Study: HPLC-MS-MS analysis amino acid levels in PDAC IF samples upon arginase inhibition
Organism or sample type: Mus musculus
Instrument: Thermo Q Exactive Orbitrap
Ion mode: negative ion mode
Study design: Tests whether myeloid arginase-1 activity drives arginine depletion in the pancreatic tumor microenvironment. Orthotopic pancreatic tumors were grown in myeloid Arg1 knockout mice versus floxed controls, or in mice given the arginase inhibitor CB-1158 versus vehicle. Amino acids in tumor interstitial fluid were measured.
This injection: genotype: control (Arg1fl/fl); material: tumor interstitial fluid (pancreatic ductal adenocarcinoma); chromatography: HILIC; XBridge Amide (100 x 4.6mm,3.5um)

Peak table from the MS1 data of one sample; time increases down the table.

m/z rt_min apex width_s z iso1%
89.0344 10.90 5.7e4 12 - -
229.0118 10.90 4.1e4 53 - -
133.0186 10.90 3.2e4 41 - -
323.0781 10.90 3.2e4 31 - -
356.1037 10.90 2.4e4 21 - -
100.9686 10.90 2.3e4 73 - -
200.9858 10.90 1.9e4 64 - -
398.8248 10.90 1.9e4 6 - -
74.0330 10.90 1.5e4 56 - -
212.9263 10.93 3.5e4 56 - -
280.0356 10.95 4.3e4 33 - -
133.0100 10.95 3.2e4 23 - -
136.8629 10.95 2.3e4 65 - -
296.9372 10.95 2.1e4 17 - -
113.0357 10.95 1.8e4 132 - -
165.0669 10.95 1.7e4 27 - -
311.1689 10.95 1.6e4 11 - -
254.9740 10.95 1.6e4 44 - -
80.9171 10.95 1.5e4 46 - -
87.0090 10.98 3.4e5 80 - -
134.8947 10.98 2.4e5 58 - -
132.0303 10.98 7.8e4 45 - -
145.0143 10.98 7.5e4 137 - -
136.8917 10.98 7.0e4 58 - -
146.0457 10.98 5.5e4 119 - -
174.9470 10.98 5.2e4 82 - -
340.0572 10.98 4.7e4 38 - -
268.7788 10.98 3.1e4 47 - -
238.9116 10.98 3.1e4 17 - -
109.0043 10.98 1.9e4 71 - -
180.9413 10.98 1.6e4 20 - -
133.0210 10.98 1.5e4 23 - -
218.0353 11.00 7.8e4 58 - -
194.9466 11.00 6.8e4 78 - -
228.0642 11.00 4.9e4 45 - -
125.9002 11.00 4.8e4 18 - -
135.8947 11.00 3.1e4 56 - -
236.9159 11.00 3.0e4 21 - -
140.9865 11.00 2.3e4 14 - -
101.0243 11.03 5.9e5 41 - -
111.0088 11.03 6.4e4 142 - -
89.0340 11.03 4.9e4 12 - -
88.6344 11.03 2.4e4 17 - -
418.0182 11.03 1.7e4 21 - -
132.9733 11.03 1.5e4 31 - -
89.1129 11.05 8.7e4 29 - -
88.9374 11.05 3.5e4 18 - -
92.0346 11.08 8.7e4 39 - -
119.0305 11.08 2.4e4 115 - -
223.9967 11.11 2.8e4 62 - -
89.0437 11.13 4.9e4 27 - -
130.0921 11.13 1.8e4 21 - -
130.0598 11.13 1.5e4 37 - -
132.9544 11.16 2.6e4 40 - -
142.9986 11.21 1.6e5 17 - -
254.0153 11.21 3.9e4 52 - -
236.0048 11.21 2.5e4 80 - -
103.0400 11.23 5.9e5 81 - -
125.9000 11.23 4.2e4 20 - -
132.9002 11.23 1.5e4 47 - -
89.0151 11.26 5.7e4 15 - -
141.0622 11.26 3.4e4 53 - -
89.0340 11.28 6.7e4 17 - -
156.9844 11.28 3.4e4 43 - -
127.9987 11.28 1.9e4 21 - -
226.9964 11.31 4.9e5 67 1 7
158.9119 11.31 1.9e5 186 - -
176.8434 11.31 5.6e4 50 - -
125.9003 11.31 3.7e4 23 - -
60.0197 11.31 3.1e4 9 - -
178.8401 11.31 2.1e4 50 - -
222.9679 11.31 1.7e4 46 - -
295.0255 11.31 1.7e4 30 - -
290.9038 11.31 1.7e4 18 - -
416.0224 11.33 2.7e5 297 - -
185.1183 11.33 1.5e4 35 - -
89.0220 11.36 2.0e5 21 - -
89.0023 11.36 9.7e4 15 - -
201.1357 11.36 4.1e4 32 - -
178.8435 11.38 4.0e4 55 - -
270.7783 11.38 3.4e4 52 - -
180.8403 11.38 2.8e4 55 - -
314.9802 11.38 2.7e4 74 - -
270.9348 11.38 1.7e4 52 - -
140.9708 11.41 3.0e4 20 - -
130.0924 11.41 1.8e4 18 - -
241.2172 11.41 1.5e4 79 - -
127.9988 11.41 1.5e4 18 - -
111.0200 11.44 5.4e5 92 - -
156.9855 11.44 3.0e4 31 - -
140.9865 11.44 2.4e4 12 - -
241.0304 11.44 2.0e4 80 - -
134.9487 11.44 1.6e4 29 - -
137.0240 11.46 2.5e4 50 - -
89.4176 11.46 1.6e4 12 - -
89.0476 11.49 9.5e4 38 - -
292.8993 11.49 1.7e4 21 - -
88.6342 11.51 1.6e4 24 - -
85.9999 11.54 4.0e4 82 - -
238.8917 11.54 1.8e4 38 - -
116.9725 11.56 4.7e5 35 - -
92.9280 11.56 1.6e5 35 - -
94.9250 11.56 9.3e4 43 - -
132.9543 11.56 2.1e4 14 - -
119.0313 11.56 1.9e4 38 - -
132.0914 11.56 1.6e4 14 - -
88.9373 11.59 3.2e4 8 - -
178.9450 11.61 1.2e5 33 - -
89.0024 11.61 8.1e4 11 - -
89.0479 11.61 7.8e4 8 - -
99.9714 11.61 4.2e4 70 - -
214.9222 11.61 2.3e4 21 - -
294.9415 11.61 1.9e4 62 - -
96.9760 11.64 2.7e5 157 - -
138.0867 11.64 1.1e5 21 - -
180.9410 11.64 1.5e4 31 - -
89.0437 11.66 4.8e4 18 - -
119.0391 11.69 1.9e4 69 - -
123.0272 11.69 1.7e4 50 - -
130.0924 11.69 1.7e4 11 - -
177.9490 11.69 1.7e4 35 - -
195.0510 11.71 6.1e5 48 - -
321.1596 11.71 6.0e4 24 - -
223.0710 11.71 3.8e4 24 - -
140.9859 11.71 2.1e4 15 - -
142.9789 11.71 1.8e4 34 - -
206.0811 11.71 1.5e4 13 - -
296.0826 11.74 6.4e4 37 - -
138.1115 11.74 6.3e4 27 - -
89.0343 11.74 5.2e4 16 - -
85.0081 11.74 4.5e4 19 - -
198.0491 11.74 3.4e4 37 - -
213.0856 11.74 3.3e4 33 - -
318.0737 11.74 3.3e4 30 - -
154.9282 11.74 2.9e4 96 - -
138.1040 11.74 2.9e4 7 - -
214.0233 11.74 2.3e4 28 - -
138.2656 11.74 2.2e4 22 - -
136.1013 11.74 2.0e4 27 - -
121.0131 11.74 1.9e4 44 - -
419.3285 11.74 1.7e4 83 - -
131.0460 11.74 1.6e4 9 - -
140.0118 11.76 6.5e5 30 - -
137.9226 11.76 7.9e4 7 - -
165.0405 11.76 7.9e4 42 - -
154.0622 11.76 7.6e4 37 - -
209.0302 11.76 6.5e4 46 - -
299.1761 11.76 6.2e4 19 - -
138.1022 11.76 5.4e4 33 - -
302.0996 11.76 2.6e4 28 - -
274.0259 11.76 2.4e4 21 - -
100.9686 11.76 1.9e4 15 - -
138.0790 11.76 1.9e4 9 - -
397.1535 11.76 1.8e4 12 - -
219.0930 11.76 1.7e4 16 - -
257.1142 11.76 1.6e4 53 - -
220.0964 11.79 4.4e5 33 - -
236.0704 11.79 3.9e5 34 1 3
138.0879 11.79 2.5e5 16 - -
234.0812 11.79 1.6e5 31 - -
78.9593 11.79 1.3e5 49 - -
135.0299 11.79 6.5e4 28 - -
138.1047 11.79 5.2e4 15 - -
125.9001 11.79 4.6e4 17 - -
170.9023 11.79 2.5e4 43 - -
258.1175 11.79 2.0e4 31 - -
157.0617 11.79 1.6e4 26 - -
138.1369 11.81 1.2e5 22 - -
132.0860 11.81 1.2e5 31 - -
312.0587 11.81 1.0e5 25 - -
89.0470 11.81 8.6e4 18 - -
138.0745 11.81 6.4e4 9 - -
138.0827 11.81 5.0e4 15 - -
89.0149 11.81 4.9e4 17 - -
138.1136 11.81 3.9e4 6 - -
229.0595 11.81 2.7e4 27 - -
131.0777 11.81 1.8e4 9 - -
127.9988 11.81 1.6e4 31 - -
176.9360 11.81 1.6e4 31 - -
137.0964 11.84 3.6e5 30 - -
89.0222 11.84 2.2e5 30 - -
137.7552 11.84 5.0e4 12 - -
136.0870 11.84 2.9e4 18 - -
121.0313 11.84 2.7e4 10 - -
174.0701 11.84 2.4e4 22 - -
196.0517 11.86 8.6e4 28 - -
189.1245 11.86 8.6e4 22 - -
212.0259 11.86 6.0e4 36 - -
315.1501 11.86 5.2e4 18 - -
354.1059 11.86 3.3e4 30 - -
139.0976 11.86 2.1e4 37 - -
132.0797 11.86 2.0e4 30 - -
235.0670 11.86 1.8e4 30 - -
334.0476 11.86 1.7e4 25 - -
329.0304 11.86 1.5e4 12 - -
276.1282 11.89 4.8e4 27 - -
258.0521 11.89 2.5e4 21 - -
148.0334 11.89 2.3e4 42 - -
136.0931 11.89 1.7e4 22 - -
138.2634 11.91 1.0e5 21 - -
